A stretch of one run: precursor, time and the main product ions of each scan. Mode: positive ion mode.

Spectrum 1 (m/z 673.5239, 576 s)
strong (>30%): 337.2325 193.1179 177.0861
medium (5-30%): 497.3813 338.2372 265.1751 178.0897 165.0878
weak (<5%): 425.3215 181.1208

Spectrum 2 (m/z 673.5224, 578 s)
strong (>30%): 337.2330 265.1777 193.1170 177.0859
medium (5-30%): 497.3748 425.3188 338.2346 266.1754
weak (<5%): 353.2625 249.1413

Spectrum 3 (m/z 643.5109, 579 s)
strong (>30%): 337.2325 193.1172 177.0856
medium (5-30%): 497.3813 338.2346 194.1197 178.0844
weak (<5%): 265.1778

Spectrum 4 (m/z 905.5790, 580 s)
strong (>30%): 905.5748 628.2834 627.2831 626.2708 567.2599
medium (5-30%): 903.5688 886.5582 885.5513 631.2505 629.2819 608.2593 593.2775 568.2598 533.2538

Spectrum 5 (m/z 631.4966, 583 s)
strong (>30%): 586.4375 531.3798 530.3741 475.3145 474.3114
medium (5-30%): 587.4329 476.3145 419.2501 418.2473 362.1833

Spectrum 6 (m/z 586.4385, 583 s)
strong (>30%): 530.3796 475.3157 474.3129 418.2479
medium (5-30%): 586.4444 531.3724 419.2517 362.1839 192.1443 124.0899
weak (<5%): 532.3731 398.2808 306.1164

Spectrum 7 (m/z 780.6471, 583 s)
strong (>30%): 521.3939 391.2578
medium (5-30%): 737.5873 736.5892 735.5880 651.5294 623.4578 539.4062 522.3998 409.2697 393.2598 392.2608 279.1336 251.1349

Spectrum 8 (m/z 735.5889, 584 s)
strong (>30%): 409.2656 391.2578
medium (5-30%): 735.5859 652.5377 624.4774 522.3987 521.3927 392.2619 297.1449 280.1334 279.1342 251.1387 233.1252 163.1075

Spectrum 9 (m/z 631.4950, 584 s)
strong (>30%): 530.3759 474.3126 418.2490
medium (5-30%): 587.4391 586.4369 531.3774 475.3150 460.3347 459.3211 362.1867
weak (<5%): 476.3096 419.2529

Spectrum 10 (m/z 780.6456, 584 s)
strong (>30%): 521.3973 391.2575
medium (5-30%): 778.5505 777.5458 736.5941 735.5891 539.4127 522.3986 409.2637 392.2583 297.1430 279.1308 251.1331 233.1245

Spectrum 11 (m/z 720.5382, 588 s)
strong (>30%): 720.5425 608.4178
medium (5-30%): 609.4205 548.3855 497.2979 496.2921 452.3039 437.2727 436.2713 390.2511 346.2707 324.1440 278.1358 260.1237

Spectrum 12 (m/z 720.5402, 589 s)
strong (>30%): 720.5396 609.4226 608.4152 496.2888 324.1473 278.1359
medium (5-30%): 660.5242 548.3936 497.2903 454.2757 436.2677 390.2663 279.1390 260.1296

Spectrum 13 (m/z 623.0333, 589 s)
strong (>30%): 623.0316 540.0077 477.9870
medium (5-30%): 558.0189 541.0098 475.9927 455.9877 415.9729 413.9761 393.9696 351.9603 331.9540 290.9274 289.9415

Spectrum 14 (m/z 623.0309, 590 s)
strong (>30%): 623.0323 540.0059 477.9890
medium (5-30%): 558.0162 541.0121 475.9959 457.9833 455.9867 415.9767 413.9799 393.9702 353.9514 351.9596 331.9536

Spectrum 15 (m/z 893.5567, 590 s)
strong (>30%): 540.2438 539.2394
medium (5-30%): 893.5485 616.2585 615.2585 614.2460 541.2462 380.1693 362.1585 360.1437

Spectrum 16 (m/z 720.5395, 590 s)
strong (>30%): 720.5381 608.4128 496.2875
medium (5-30%): 609.4147 549.3955 548.3967 497.2995 452.2969 436.2679 392.2740 390.2600 384.1634 324.1477 278.1410

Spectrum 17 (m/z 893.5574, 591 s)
strong (>30%): 540.2444 539.2421
medium (5-30%): 893.5532 616.2549 615.2595 541.2490 362.1594
weak (<5%): 380.1716

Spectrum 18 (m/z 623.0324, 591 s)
strong (>30%): 623.0339 558.0195 540.0035 477.9893 475.9931
medium (5-30%): 541.0076 455.9948 415.9741 413.9748 405.3700 393.9683 352.9361 331.9532 289.9393

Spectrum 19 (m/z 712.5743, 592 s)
strong (>30%): 239.0550
medium (5-30%): 313.1225 295.1158 257.0692 241.0641 240.0534 223.0537 221.0447 195.0626 193.1517 193.0485 177.0524 149.0572 125.0201

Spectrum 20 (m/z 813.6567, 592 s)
strong (>30%): 554.4069 481.3347 480.3353 424.2694 368.2071 350.1941
medium (5-30%): 610.4664 498.3445 442.2822 396.2734 312.1396 294.1331 238.0691 210.0773

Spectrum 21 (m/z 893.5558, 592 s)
strong (>30%): 540.2426 539.2410
medium (5-30%): 893.5526 616.2639 615.2570 541.2477
weak (<5%): 380.1696

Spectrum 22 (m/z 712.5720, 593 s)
strong (>30%): 239.0530 221.0432
medium (5-30%): 351.1740 313.1256 295.1147 257.0615 241.0660 240.0561 195.0636 193.0464 177.0514 149.0572
weak (<5%): 296.1217 227.1733

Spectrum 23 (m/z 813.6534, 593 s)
strong (>30%): 555.4137 554.4009 481.3274 480.3318 424.2656 368.2089 350.1954 294.1295 210.0725
medium (5-30%): 442.2780 425.2749 396.2690 336.1376 266.1355

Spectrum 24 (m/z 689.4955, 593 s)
strong (>30%): 689.4951 577.3707
medium (5-30%): 578.3851 465.2410
weak (<5%): 580.4017 579.3986 521.3150 361.2834 353.1093 278.1755 240.0518 239.1824 239.0568 197.0767

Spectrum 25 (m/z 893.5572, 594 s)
strong (>30%): 540.2443 539.2401
medium (5-30%): 893.5548 616.2599 615.2563 541.2491

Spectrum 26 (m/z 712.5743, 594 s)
strong (>30%): 257.0659 241.0687 239.0526 221.0442
medium (5-30%): 425.2478 313.1289 297.1350 295.1127 240.0585 223.0553 193.0485 169.0465 149.0550 135.1173

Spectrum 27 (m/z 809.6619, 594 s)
strong (>30%): 392.2030 337.1486 336.1409 318.1295 290.1380 246.1477
medium (5-30%): 442.2823 424.2656 355.1489 338.1475 308.1400 244.1330 218.1488 169.0470

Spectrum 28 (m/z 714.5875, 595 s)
strong (>30%): 241.0684
medium (5-30%): 297.1302 259.0780 257.0628 242.0700 239.0525 223.0549 221.0410 197.0793 195.0626 177.0506 169.0454 151.0700
weak (<5%): 169.0816

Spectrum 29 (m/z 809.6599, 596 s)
strong (>30%): 336.1443 290.1380
medium (5-30%): 424.2671 410.2170 392.2012 337.1411 335.1331 334.1296 318.1355 317.1187 316.1156 274.1437 246.1461 244.1338

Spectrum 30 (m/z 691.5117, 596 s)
strong (>30%): 691.5107
medium (5-30%): 689.4973 580.3873 579.3850 577.3728
weak (<5%): 581.3950 578.3665 468.2695 467.2706 466.2398 465.2532 351.3245 305.2967 179.1043

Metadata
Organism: Atta texana
Acquired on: maXis
Study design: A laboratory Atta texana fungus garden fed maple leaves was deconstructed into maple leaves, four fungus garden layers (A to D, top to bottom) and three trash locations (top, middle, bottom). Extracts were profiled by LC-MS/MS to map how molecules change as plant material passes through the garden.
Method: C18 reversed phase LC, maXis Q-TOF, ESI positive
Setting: fungus garden layer C
Material: fungus garden
Extract: dichloromethane-methanol (2:1)
Study: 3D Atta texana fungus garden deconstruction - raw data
